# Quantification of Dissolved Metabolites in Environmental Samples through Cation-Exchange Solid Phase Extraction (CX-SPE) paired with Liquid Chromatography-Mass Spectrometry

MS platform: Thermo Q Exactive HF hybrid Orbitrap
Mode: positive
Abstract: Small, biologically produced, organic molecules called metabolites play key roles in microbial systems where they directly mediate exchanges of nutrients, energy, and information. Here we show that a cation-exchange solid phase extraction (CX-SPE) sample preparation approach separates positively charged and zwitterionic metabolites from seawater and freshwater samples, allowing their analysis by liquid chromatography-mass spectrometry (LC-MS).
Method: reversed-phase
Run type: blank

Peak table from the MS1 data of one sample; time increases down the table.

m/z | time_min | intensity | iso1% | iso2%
349.038 | 4.08 | 1.5e5 | - | -
199.988 | 4.08 | 4.5e5 | - | -
188.563 | 4.09 | 3.6e5 | - | -
522.053 | 4.10 | 9.6e4 | - | -
170.154 | 4.11 | 5.0e5 | - | -
148.076 | 4.11 | 9.3e4 | - | -
280.212 | 4.11 | 9.1e4 | - | -
217.126 | 4.12 | 1.3e5 | - | -
323.077 | 4.13 | 1.0e5 | - | -
313.141 | 4.13 | 1.4e5 | - | -
316.064 | 4.13 | 1.2e5 | - | -
314.085 | 4.13 | 1.0e5 | - | -
242.085 | 4.14 | 3.0e5 | - | -
278.139 | 4.14 | 1.7e5 | - | -
102.533 | 4.14 | 1.6e5 | - | -
257.136 | 4.14 | 1.0e5 | - | -
261.058 | 4.15 | 2.0e5 | - | -
215.082 | 4.15 | 9.2e4 | - | -
476.307 | 4.16 | 2.5e5 | 25 | -
207.102 | 4.16 | 1.6e5 | - | -
220.133 | 4.16 | 1.3e5 | - | -
288.160 | 4.16 | 1.1e5 | - | -
167.053 | 4.16 | 8.9e4 | - | -
204.102 | 4.17 | 1.5e5 | - | -
178.050 | 4.17 | 1.2e5 | - | -
188.563 | 4.18 | 3.6e5 | - | -
300.160 | 4.18 | 1.6e5 | 24 | -
264.160 | 4.18 | 1.5e5 | - | -
316.191 | 4.19 | 3.8e5 | 25 | -
264.196 | 4.19 | 1.8e5 | 23 | -
238.144 | 4.19 | 1.5e5 | - | -
196.133 | 4.20 | 4.0e5 | 10 | -
433.049 | 4.20 | 2.8e5 | 16 | -
169.122 | 4.20 | 1.1e5 | - | -
225.094 | 4.20 | 1.2e5 | - | -
233.157 | 4.21 | 1.6e5 | - | -
210.149 | 4.21 | 4.5e5 | 14 | -
231.141 | 4.22 | 2.4e5 | 15 | -
490.286 | 4.22 | 1.5e5 | 27 | -
184.043 | 4.22 | 1.2e5 | - | -
